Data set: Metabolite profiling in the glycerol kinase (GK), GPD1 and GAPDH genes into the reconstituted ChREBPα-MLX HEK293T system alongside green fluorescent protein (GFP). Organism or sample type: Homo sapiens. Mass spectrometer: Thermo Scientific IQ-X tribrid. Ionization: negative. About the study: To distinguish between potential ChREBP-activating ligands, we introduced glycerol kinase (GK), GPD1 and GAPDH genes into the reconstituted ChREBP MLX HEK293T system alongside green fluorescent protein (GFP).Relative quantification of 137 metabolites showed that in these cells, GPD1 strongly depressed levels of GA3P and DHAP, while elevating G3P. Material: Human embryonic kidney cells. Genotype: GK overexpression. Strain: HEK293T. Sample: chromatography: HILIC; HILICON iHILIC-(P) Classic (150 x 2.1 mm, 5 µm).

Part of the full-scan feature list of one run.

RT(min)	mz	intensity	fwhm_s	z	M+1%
7.63	77.970	2.2e4	16	-	-
7.63	314.085	2.1e4	7	-	-
7.63	343.126	2.0e4	9	-	-
7.63	105.997	1.9e4	16	-	-
7.63	265.083	1.9e4	7	-	-
7.63	162.041	1.8e4	7	-	-
7.63	123.056	1.7e4	29	-	-
7.63	139.051	1.4e4	13	-	-
7.66	200.056	1.8e5	7	-	-
7.66	96.009	1.1e5	16	-	-
7.66	121.041	6.3e4	20	-	-
7.66	129.032	1.6e4	10	-	-
7.66	94.982	1.3e4	12	-	-
7.68	809.155	1.8e5	6	1	32
7.68	105.002	5.6e4	7	-	-
7.68	808.170	5.1e4	7	-	-
7.68	793.171	3.8e4	7	1	30
7.68	787.116	2.0e4	9	-	-
7.68	134.865	1.9e4	4	-	-
7.68	687.106	1.6e4	4	-	-
7.68	209.012	1.2e4	12	-	-
7.70	191.056	3.5e4	9	-	-
7.70	247.039	2.8e4	6	-	-
7.70	172.025	2.8e4	6	-	-
7.70	159.030	2.4e4	7	-	-
7.70	993.655	1.9e4	5	-	-
7.70	847.110	1.8e4	7	-	-
7.70	116.900	1.5e4	16	-	-
7.73	73.567	3.8e4	9	-	-
7.73	698.078	3.0e4	11	-	-
7.73	73.568	2.6e4	9	-	-
7.73	578.009	2.3e4	8	-	-
7.73	175.037	1.4e4	5	-	-
7.73	558.064	1.4e4	9	-	-
7.78	193.018	2.5e4	12	-	-
7.78	412.031	1.4e4	8	-	-
7.81	837.149	1.5e5	8	1	29
7.81	795.139	4.8e4	6	-	-
7.81	969.185	4.4e4	5	-	-
7.81	211.997	4.4e4	8	-	-
